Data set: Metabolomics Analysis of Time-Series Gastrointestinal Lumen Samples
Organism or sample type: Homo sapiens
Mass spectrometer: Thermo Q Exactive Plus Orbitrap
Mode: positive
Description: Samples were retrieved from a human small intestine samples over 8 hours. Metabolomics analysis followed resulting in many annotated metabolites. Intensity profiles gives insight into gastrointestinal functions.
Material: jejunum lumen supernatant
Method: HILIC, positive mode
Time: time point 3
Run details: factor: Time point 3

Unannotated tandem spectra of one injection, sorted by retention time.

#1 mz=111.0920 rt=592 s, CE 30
111.092 (100), 70.065 (23)

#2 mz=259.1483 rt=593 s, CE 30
137.142 (56), 105.110 (76), 104.107 (100), 84.081 (56)

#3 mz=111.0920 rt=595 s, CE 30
111.092 (100), 70.065 (22)

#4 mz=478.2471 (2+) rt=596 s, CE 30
911.541 (2), 800.415 (3), 797.412 (3), 684.331 (3), 557.240 (4), 556.241 (32), 538.231 (4), 478.247 (77), 469.745 (4), 469.242 (25), 459.186 (4), 401.168 (3), 383.161 (3), 344.158 (8), 342.671 (3), 257.126 (4), 254.150 (12), 242.187 (10), 239.113 (3), 226.156 (3), 213.088 (4), 159.077 (4), 157.080 (3), 156.077 (76), 131.082 (4), 129.103 (100), 113.071 (3), 110.072 (47), 86.097 (46), 86.060 (2), 84.081 (21), 74.060 (4), 70.065 (16)

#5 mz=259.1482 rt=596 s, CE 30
174.881 (53), 105.111 (100), 104.107 (76), 84.081 (75), 77.068 (56)

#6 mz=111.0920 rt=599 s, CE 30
111.092 (100), 70.065 (22)

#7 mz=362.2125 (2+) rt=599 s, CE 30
605.340 (4), 495.313 (4), 494.309 (40), 381.224 (15), 362.210 (89), 353.206 (8), 336.191 (5), 335.688 (13), 323.172 (3), 311.690 (3), 303.676 (3), 303.176 (18), 302.684 (12), 253.130 (98), 235.119 (46), 234.109 (4), 230.114 (41), 214.155 (3), 212.104 (7), 198.997 (8), 197.129 (3), 195.077 (21), 186.088 (3), 156.077 (73), 138.067 (4), 129.103 (51), 119.082 (79), 110.072 (36), 101.107 (3), 101.071 (10), 86.097 (4), 84.081 (31), 84.045 (26), 74.060 (100), 70.065 (12), 56.050 (15)

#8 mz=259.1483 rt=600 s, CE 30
202.207 (84), 105.111 (100), 104.107 (71), 97.044 (65)

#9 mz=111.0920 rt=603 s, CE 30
111.092 (100), 70.065 (22)

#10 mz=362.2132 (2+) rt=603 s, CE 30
527.802 (9), 494.311 (16), 362.209 (100), 353.207 (9), 303.176 (18), 297.600 (7), 254.129 (8), 253.130 (83), 248.154 (7), 235.120 (34), 234.112 (8), 230.115 (40), 226.118 (9), 204.387 (9), 201.227 (11), 195.077 (8), 156.077 (56), 140.193 (7), 129.103 (50), 119.081 (73), 110.072 (34), 84.081 (51), 84.044 (14), 74.060 (94), 70.066 (9), 63.732 (6), 57.648 (6), 56.050 (10), 55.866 (7)

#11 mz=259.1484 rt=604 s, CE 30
235.916 (81), 123.448 (22), 105.111 (100), 104.106 (24), 87.770 (25), 81.319 (20), 50.358 (19)

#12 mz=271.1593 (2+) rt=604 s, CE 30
413.216 (16), 314.148 (13), 271.160 (10), 262.647 (22), 253.093 (2), 213.099 (20), 195.088 (2), 183.150 (9), 167.093 (3), 156.077 (41), 129.102 (10), 110.071 (25), 84.081 (100)
